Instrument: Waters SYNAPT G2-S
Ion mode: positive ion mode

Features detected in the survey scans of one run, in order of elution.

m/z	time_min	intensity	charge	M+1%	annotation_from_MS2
688.200	0.52	9.5e2	-	-
715.161	0.65	5.0e2	-	-
357.070	0.65	4.8e2	-	-
982.279	0.80	1.5e3	-	-
242.280	0.80	8.1e2	-	-
1077.234	0.84	5.2e2	-	-
123.941	0.96	7.8e2	-	-
983.282	0.99	9.1e2	-	-
488.508	1.02	5.2e2	-	-
460.478	1.06	5.9e2	-	-
1058.302	1.06	5.2e2	-	-
1131.320	1.14	6.7e2	-	-
441.295	1.14	5.8e2	-	-
693.180	1.18	6.0e2	-	-
119.085	1.24	1.5e3	-	-
655.380	1.28	8.7e2	-	-
611.355	1.28	5.6e2	-	-
779.151	1.33	5.4e2	-	-
181.033	1.36	5.9e2	-	-
120.982	1.36	5.9e2	-	-
836.232	1.36	4.8e2	-	-
128.953	1.40	1.5e3	-	-
179.034	1.40	8.9e2	-	-
103.955	1.40	5.1e2	-	-
835.239	1.43	1.4e3	-	-
414.357	1.49	2.8e4	1	23
428.372	1.49	3.3e3	-	-
832.240	1.55	3.8e3	-	-
833.241	1.55	3.5e3	-	-
906.260	1.55	3.4e3	1	89
980.278	1.55	2.3e3	-	-
751.232	1.55	2.0e3	1	56
202.179	1.55	1.1e3	-	-
286.309	1.55	5.3e2	-	-
983.276	1.58	1.7e3	1	41
171.148	1.58	4.8e2	-	-
372.311	1.62	1.3e6	1	34
344.280	1.62	1.2e6	1	28
316.248	1.62	1.1e6	1	25
400.341	1.62	7.5e5	1	25	CAR 16:0, C23H45NO4 [M+H]+
85.027	1.62	3.8e4	-	-
394.292	1.62	3.2e4	-	-
257.174	1.62	2.2e4	-	-
366.261	1.62	2.1e4	-	-
335.219	1.62	2.0e4	-	-
307.187	1.62	1.8e4	-	-
285.205	1.62	1.6e4	-	-
422.323	1.62	1.4e4	-	-
386.326	1.62	1.3e4	-	-
313.237	1.62	1.1e4	-	-
358.294	1.62	6.3e3	-	-
144.101	1.62	3.6e3	-	-
438.297	1.62	2.2e3	-	-
288.217	1.65	8.4e5	1	17
338.230	1.65	1.7e4	-	-
410.266	1.65	3.3e3	-	-
326.171	1.65	1.7e3	-	-
170.165	1.68	1.9e3	-	-
84.080	1.68	9.5e2	-	-
225.207	1.74	5.8e3	-	-
227.222	1.74	3.7e3	-	-
203.222	1.74	2.4e3	-	-
99.091	1.74	1.2e3	-	-
215.222	1.74	8.6e2	-	-
245.233	1.74	7.0e2	-	-
211.143	1.74	5.1e2	-	-
984.290	1.74	4.7e2	-	-
239.222	1.77	2.0e3	-	-
1055.299	1.77	1.5e3	1	89
260.209	1.80	2.6e3	-	-
541.345	1.80	1.4e3	1	33
260.185	1.84	6.0e5	1	12
201.111	1.84	2.5e4	1	10
223.093	1.84	6.5e3	1	13
282.167	1.84	5.1e3	1	14
519.363	1.84	1.9e3	1	23
99.080	1.84	1.5e3	-	-
298.141	1.84	1.1e3	-	-
239.066	1.84	7.5e2	-	-
1128.320	1.87	1.2e3	1	99
141.138	1.87	5.4e2	-	-
1132.315	1.87	4.9e2	1	66
226.210	1.95	8.9e2	-	-
710.201	2.02	6.7e2	-	-
460.479	2.05	8.4e2	-	-
836.238	2.05	8.0e2	-	-
758.221	2.08	5.9e3	1	70
981.279	2.08	2.0e3	-	-
751.232	2.08	1.9e3	1	39
1054.298	2.08	1.6e3	-	-
1131.318	2.08	8.1e2	-	-
442.388	2.12	5.5e3	1	32
762.219	2.12	9.1e2	-	-
202.180	2.12	6.0e2	-	-
538.160	2.12	5.9e2	1	49
394.438	2.12	5.2e2	-	-
414.357	2.17	2.1e4	1	23	CAR 17:0, C24H47NO4 [M+H]+
514.534	2.17	1.4e4	1	35
486.502	2.17	8.6e3	1	32
428.372	2.17	2.4e3	1	24
176.874	2.17	9.7e2	-	-
570.596	2.17	9.4e2	-	-
258.278	2.17	7.3e2	-	-
458.471	2.20	1.2e4	1	37	C32H60N+
144.927	2.20	1.9e3	-	-
160.900	2.24	2.2e3	-	-
613.182	2.24	1.2e3	-	-
386.325	2.24	1.1e3	1	22
358.294	2.27	5.4e3	1	27
550.627	2.27	1.5e3	-	-
402.408	2.27	7.2e2	1	43
282.049	2.27	5.1e2	-	-
684.202	2.30	7.0e3	1	67
326.377	2.30	1.9e3	1	30
542.564	2.30	6.8e2	-	-
422.470	2.30	5.6e2	-	-
356.072	2.30	5.5e2	-	-
360.362	2.36	9.2e4	1	23	C25H46N+
610.183	2.36	7.0e3	-	-
832.240	2.36	3.7e3	-	-
536.164	2.36	2.6e3	1	45
214.252	2.36	2.2e3	-	-
139.914	2.36	1.6e3	-	-
1056.303	2.36	1.4e3	-	-
388.393	2.36	9.3e2	1	29
947.284	2.36	6.1e2	1	70
332.298	2.36	5.6e2	-	-
873.267	2.36	5.4e2	1	64
332.938	2.36	4.6e2	-	-
332.331	2.39	4.5e5	1	22	C23H42N+
268.299	2.39	2.5e3	-	-
1055.280	2.39	5.8e2	-	-
240.268	2.42	1.4e4	1	18
332.406	2.42	7.0e3	-	-
332.357	2.46	1.7e3	-	-
212.236	2.46	1.6e3	-	-
304.299	2.49	4.6e4	1	20	C21H38N [M]+
281.050	2.49	1.5e3	-	-
332.303	2.49	8.2e2	-	-
688.206	2.49	6.9e2	-	-
429.087	2.49	6.7e2	-	-
346.308	2.49	4.7e2	-	-
213.240	2.49	4.7e2	-	-
705.125	2.52	5.3e2	-	-
911.256	2.52	4.9e2	-	-
284.330	2.58	3.1e3	1	30
230.246	2.61	6.6e2	-	-
430.088	2.61	5.9e2	-	-
355.069	2.64	1.6e3	-	-
341.017	2.64	7.3e2	-	-
612.182	2.68	2.7e3	-	-
503.107	2.71	7.1e2	-	-
400.341	2.74	3.0e4	1	23	CAR 16:0, C23H45NO4 [M+H]+
422.323	2.74	6.7e2	-	-
909.249	2.74	6.3e2	-	-
327.380	2.74	4.7e2	-	-
611.184	2.80	3.7e3	-	-
910.257	2.80	8.2e2	-	-
551.631	2.80	7.4e2	-	-
731.134	2.83	5.0e2	1	54
394.292	2.86	9.3e2	-	-
269.303	2.86	5.3e2	-	-
372.310	2.90	7.1e4	1	20
1128.326	2.90	8.3e2	-	-
227.221	2.90	8.2e2	-	-
410.265	2.90	7.6e2	-	-
335.219	2.90	6.4e2	-	-
313.236	2.90	5.1e2	-	-
1058.295	2.93	6.4e2	-	-
318.251	2.93	4.9e2	-	-
688.200	3.05	7.9e2	-	-
285.205	3.08	9.6e2	-	-
382.235	3.08	8.0e2	-	-
307.187	3.08	6.4e2	-	-
614.181	3.08	5.8e2	-	-
344.279	3.12	8.2e4	1	19	C19H38NO4+
366.261	3.12	1.1e3	1	34
710.205	3.12	8.6e2	-	-
984.288	3.12	5.8e2	-	-
539.164	3.15	5.2e2	-	-
779.158	3.15	5.0e2	-	-
980.279	3.24	2.4e3	-	-
693.181	3.24	6.6e2	-	-
332.306	3.24	4.7e2	-	-
752.234	3.30	7.7e2	-	-
687.201	3.33	1.8e3	-	-
269.098	3.33	1.4e3	-	-
354.204	3.37	8.7e2	-	-
123.940	3.37	6.2e2	-	-
282.051	3.37	5.6e2	-	-
316.247	3.46	1.5e5	1	17	CAR 10:0, C17H33NO4 [M+H]+
279.156	3.46	1.5e3	-	-
338.229	3.46	1.3e3	-	-
1130.327	3.46	5.7e2	-	-
257.174	3.49	2.4e3	-	-
295.131	3.49	5.2e2	-	-
982.278	3.59	1.9e3	1	42
203.222	3.59	8.0e2	-	-
761.220	3.64	1.9e3	-	-
1056.298	3.64	1.5e3	-	-
538.163	3.64	8.3e2	-	-
326.173	3.67	7.0e2	-	-
218.138	3.74	1.5e3	-	-
570.595	3.86	6.9e2	-	-
1057.305	3.86	6.4e2	-	-
356.070	3.86	5.8e2	-	-
310.198	3.93	2.0e3	-	-
218.174	3.93	5.4e2	-	-
981.281	3.96	1.6e3	1	38
415.036	3.96	7.2e2	-	-
326.172	3.99	9.8e2	-	-
251.125	4.05	1.7e3	1	15
288.216	4.08	2.6e5	1	13	C15H30NO4+
229.143	4.08	7.2e3	1	16
127.111	4.08	9.0e2	-	-
267.099	4.08	5.3e2	-	-
388.393	4.11	7.1e2	-	-
614.180	4.21	5.3e2	-	-
911.253	4.21	4.6e2	-	-
141.138	4.27	5.4e2	-	-
1058.298	4.30	5.4e2	-	-
752.234	4.33	7.0e2	1	50
710.206	4.36	8.1e2	-	-
503.108	4.36	4.9e2	-	-
204.158	4.40	1.8e3	-	-
751.233	4.52	1.9e3	-	-
114.891	4.52	5.2e2	-	-
1055.298	4.55	1.3e3	-	-
112.895	4.55	1.1e3	-	-
688.200	4.58	6.6e2	1	63
85.027	4.67	1.3e4	-	-
1130.319	4.67	1.5e3	1	29
242.283	4.67	1.2e3	-	-
1129.319	4.67	1.1e3	-	-
1128.324	4.67	8.0e2	-	-
873.269	4.67	6.9e2	-	-
948.282	4.67	6.3e2	1	94
947.293	4.67	6.1e2	-	-
516.241	4.67	5.6e2	-	-
875.268	4.67	5.4e2	-	-
283.174	4.67	4.8e2	-	-
260.185	4.70	4.9e5	1	12
835.239	4.70	1.3e3	-	-
99.079	4.70	1.3e3	-	-
144.101	4.70	1.2e3	-	-
261.130	4.70	5.1e2	-	-
201.111	4.73	2.1e4	-	-
260.252	4.73	1.1e4	-	-
183.103	4.73	5.5e2	-	-
260.209	4.77	2.1e3	2	27
60.080	4.77	1.1e3	-	-
983.280	4.77	9.6e2	-	-
981.291	4.80	9.2e2	-	-
260.659	4.80	5.2e2	-	-
422.471	4.80	5.0e2	-	-
761.228	4.83	1.1e3	-	-
402.409	4.83	8.1e2	-	-
260.683	4.83	7.6e2	-	-
907.246	4.83	6.3e2	-	-
283.171	4.95	5.9e2	-	-
346.310	4.95	5.3e2	-	-
263.193	4.98	6.6e2	-	-
239.067	5.02	5.0e2	-	-
223.093	5.05	2.7e3	-	-
202.115	5.05	2.2e3	1	24
282.167	5.05	2.2e3	-	-
86.031	5.05	8.1e2	-	-
298.141	5.10	7.5e2	-	-
376.356	5.14	5.6e2	-	-
348.325	5.23	9.4e2	1	22
516.242	5.23	5.0e2	-	-
332.306	5.23	4.7e2	-	-
570.598	5.32	6.3e2	-	-
335.340	5.32	5.8e2	-	-
612.186	5.38	5.4e2	-	-
1128.319	5.42	5.3e2	-	-
230.246	5.45	8.6e2	-	-
366.408	5.45	5.7e2	-	-
984.278	5.45	4.7e2	-	-
948.287	5.50	4.8e2	-	-
302.195	5.60	8.2e2	-	-
612.179	5.60	7.3e2	-	-
388.396	5.60	6.0e2	-	-
226.210	5.63	6.8e2	-	-
460.477	5.72	5.9e2	-	-
981.268	5.75	6.9e2	-	-
762.223	5.75	5.0e2	-	-
160.900	5.75	4.8e2	-	-
570.598	5.82	4.9e2	1	59
327.382	5.85	5.4e2	-	-
176.127	5.88	7.2e2	-	-
388.393	5.94	6.3e2	-	-
686.207	6.03	1.1e3	-	-
909.265	6.03	6.5e2	-	-
251.224	6.03	5.6e2	-	-
258.278	6.07	1.5e3	-	-
245.235	6.10	6.0e2	-	-
752.235	6.19	1.1e3	-	-
179.034	6.19	8.0e2	-	-
611.181	6.22	5.8e2	-	-
305.155	6.25	5.6e2	-	-
230.247	6.28	1.0e3	-	-
147.167	6.28	6.6e2	-	-
181.032	6.28	5.8e2	-	-
240.230	6.40	6.3e2	-	-
212.237	6.50	8.8e2	-	-
100.111	6.50	5.1e2	-	-
245.232	6.55	8.4e2	-	-
203.222	6.59	2.7e3	-	-
170.164	6.59	1.6e3	-	-
99.091	6.59	1.4e3	-	-
211.143	6.59	5.3e2	-	-
372.310	6.59	5.0e2	-	-
215.222	6.62	1.1e3	-	-
182.189	6.65	1.3e4	-	-	C12H24N+
227.222	6.65	3.4e3	-	-
130.141	6.65	9.1e2	-	-
183.112	6.65	6.3e2	-	-
261.130	6.68	7.8e2	-	-
84.080	6.72	1.5e3	-	-
217.103	6.72	5.3e2	-	-
146.164	6.77	5.0e3	-	-
127.122	6.77	4.9e2	-	-
72.080	6.80	2.2e3	-	-
183.193	6.80	1.9e3	1	10
983.274	6.80	1.0e3	1	59
1055.295	6.80	9.4e2	1	67
156.149	6.80	7.0e2	-	-
355.069	6.80	6.3e2	1	37
257.233	6.80	5.8e2	-	-
906.260	6.84	2.8e3	-	-
761.220	6.84	1.4e3	1	38
141.138	6.84	6.5e2	-	-
112.111	6.87	5.0e3	-	-
239.222	6.87	1.6e3	-	-
982.278	6.87	1.5e3	1	55
187.191	6.87	6.3e2	-	-
204.226	6.87	5.0e2	-	-
129.138	6.90	8.2e3	-	-
833.241	6.90	3.2e3	1	85
274.164	6.90	1.6e3	1	16
140.000	6.90	6.5e2	-	-
213.207	6.90	6.5e2	-	-
228.225	6.90	6.3e2	-	-
124.024	6.90	5.5e2	-	-
346.221	6.90	5.0e2	-	-
1055.311	6.90	4.8e2	-	-
98.974	6.96	4.1e3	-	-
832.240	6.96	3.6e3	-	-
759.221	6.96	3.4e3	-	-
907.259	6.96	2.3e3	1	92
980.278	6.96	2.2e3	-	-
194.117	6.96	1.8e3	-	-
1054.295	6.96	9.1e2	-	-
710.208	6.96	6.1e2	-	-
981.267	6.99	7.6e2	-	-
611.183	6.99	7.0e2	-	-
1056.298	7.02	8.1e2	-	-
141.054	7.02	5.5e2	-	-
218.138	7.09	6.3e5	1	10
85.027	7.09	5.7e4	-	-
159.064	7.09	5.2e4	1	7
144.101	7.09	4.1e3	-	-
60.080	7.09	2.6e3	-	-
685.205	7.09	1.1e3	-	-
124.086	7.20	4.3e3	-	-
125.081	7.20	4.0e3	-	-
178.108	7.20	3.8e3	1	15
149.081	7.20	2.3e3	-	-
174.089	7.20	1.4e3	-	-
202.108	7.20	1.3e3	-	-
196.119	7.20	1.0e3	-	-
133.063	7.20	8.8e2	-	-
108.055	7.20	7.3e2	-	-
152.104	7.20	6.6e2	-	-
197.102	7.20	5.1e2	-	-
137.081	7.24	3.6e3	-	-
176.105	7.24	2.9e3	-	-
179.092	7.24	2.8e3	1	11
166.108	7.24	2.2e3	-	-
108.067	7.24	8.8e2	-	-
135.066	7.24	5.6e2	-	-
95.059	7.33	9.6e2	-	-
121.062	7.33	9.4e2	-	-
533.883	7.39	1.0e4	1	24
111.091	7.39	8.5e3	1	6
153.112	7.39	4.7e3	1	11
150.102	7.39	4.0e3	-	-
152.118	7.39	2.7e3	-	-
138.102	7.39	2.4e3	-	-
137.106	7.39	2.3e3	-	-
164.117	7.39	2.1e3	-	-
179.128	7.39	1.9e3	-	-
109.075	7.39	1.8e3	-	-
126.102	7.39	1.8e3	-	-
125.107	7.39	1.8e3	-	-
114.102	7.39	1.7e3	-	-
140.117	7.39	1.7e3	-	-
191.128	7.39	1.7e3	-	-
154.097	7.39	1.6e3	-	-
